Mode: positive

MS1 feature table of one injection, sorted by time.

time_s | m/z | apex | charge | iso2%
137 | 654.100 | 4.1e3 | 2 | -
137 | 486.765 | 4.0e3 | - | -
137 | 375.184 | 3.5e3 | - | -
137 | 523.683 | 8.3e3 | - | -
137 | 523.879 | 7.2e3 | - | -
137 | 529.290 | 6.3e3 | 3 | -
137 | 654.351 | 4.4e3 | 2 | -
137 | 375.190 | 3.5e3 | - | -
138 | 340.684 | 5.8e3 | 2 | -
138 | 218.977 | 5.0e3 | - | -
138 | 462.600 | 3.3e3 | - | -
138 | 477.072 | 3.3e3 | - | -
138 | 239.149 | 1.4e4 | - | -
138 | 360.019 | 1.4e4 | 1 | 49
138 | 262.133 | 1.4e4 | - | -
138 | 277.107 | 5.4e3 | - | -
138 | 299.098 | 2.1e4 | - | -
138 | 320.077 | 1.7e4 | 1 | -
138 | 230.141 | 5.4e3 | - | -
138 | 392.706 | 4.8e3 | - | -
138 | 588.570 | 4.2e3 | 2 | -
138 | 353.217 | 4.0e3 | - | -
138 | 330.202 | 2.7e4 | 1 | -
138 | 494.007 | 9.4e3 | 2 | -
138 | 494.259 | 9.2e3 | - | -
138 | 477.256 | 8.4e3 | 3 | -
138 | 272.933 | 7.5e3 | - | -
138 | 571.057 | 5.6e3 | - | -
138 | 236.999 | 4.4e3 | - | -
138 | 588.817 | 4.3e3 | 2 | -
138 | 561.566 | 3.9e3 | - | -
138 | 571.312 | 3.5e3 | - | -
139 | 393.971 | 9.5e3 | 2 | -
139 | 395.608 | 4.1e3 | - | -
139 | 394.223 | 8.6e3 | - | -
139 | 524.958 | 7.8e3 | 3 | -
139 | 569.071 | 4.2e3 | - | -
139 | 551.561 | 4.1e3 | - | -
139 | 551.313 | 3.5e3 | 2 | -
139 | 275.111 | 3.4e3 | - | -
139 | 453.578 | 4.4e3 | 3 | -
140 | 348.177 | 1.0e4 | 1 | -
140 | 434.570 | 8.5e3 | 3 | -
140 | 448.241 | 4.0e3 | - | -
140 | 275.107 | 3.4e3 | - | -
140 | 229.152 | 6.8e3 | - | -
140 | 302.196 | 3.8e3 | - | -
140 | 178.134 | 2.1e4 | 1 | -
140 | 170.060 | 2.0e4 | 1 | -
140 | 159.091 | 1.5e4 | - | -
140 | 117.057 | 1.2e4 | - | -
140 | 132.081 | 1.1e4 | - | -
140 | 115.054 | 1.1e4 | - | -
140 | 289.049 | 1.1e4 | - | -
140 | 130.065 | 7.2e3 | - | -
140 | 142.065 | 6.9e3 | - | -
140 | 279.096 | 6.8e3 | - | -
140 | 227.081 | 6.6e3 | - | -
140 | 188.319 | 5.2e3 | - | -
140 | 306.040 | 5.1e3 | - | -
140 | 548.941 | 4.9e3 | - | -
140 | 145.083 | 4.4e3 | - | -
140 | 497.869 | 4.2e3 | - | -
140 | 284.071 | 3.6e3 | - | -
140 | 411.955 | 3.4e3 | - | -
140 | 586.293 | 3.3e3 | - | -
141 | 622.328 | 1.1e4 | - | -
141 | 590.317 | 1.1e4 | 3 | -
141 | 443.245 | 8.7e3 | - | -
141 | 622.077 | 7.6e3 | 2 | -
141 | 498.065 | 5.9e3 | - | -
141 | 497.863 | 4.5e3 | - | -
141 | 452.482 | 3.6e3 | 2 | -
141 | 511.246 | 3.3e3 | - | -
141 | 638.808 | 6.5e3 | - | -
141 | 638.558 | 4.8e3 | 2 | -
141 | 639.053 | 4.4e3 | - | -
141 | 318.165 | 3.7e3 | - | -
141 | 414.909 | 5.3e3 | 3 | -
141 | 376.170 | 4.7e3 | - | -
141 | 658.358 | 3.4e3 | - | -
142 | 439.242 | 1.5e4 | 3 | -
142 | 236.070 | 5.3e3 | - | -
142 | 126.991 | 5.1e3 | - | -
142 | 386.630 | 1.5e4 | 2 | -
142 | 531.182 | 4.4e3 | - | -
143 | 734.300 | 1.1e4 | 1 | -
143 | 577.259 | 1.0e4 | 1 | -
143 | 176.554 | 5.5e3 | - | -
143 | 557.786 | 3.9e3 | - | -
143 | 658.838 | 2.5e4 | 2 | -
143 | 484.741 | 2.4e4 | 2 | -
143 | 484.992 | 2.3e4 | - | -
143 | 476.006 | 1.8e4 | - | -
143 | 645.981 | 1.2e4 | 3 | -
143 | 114.092 | 7.1e3 | - | -
143 | 291.667 | 6.8e3 | - | -
143 | 494.227 | 5.7e3 | - | -
143 | 471.000 | 5.5e3 | - | -
143 | 485.488 | 5.1e3 | - | -
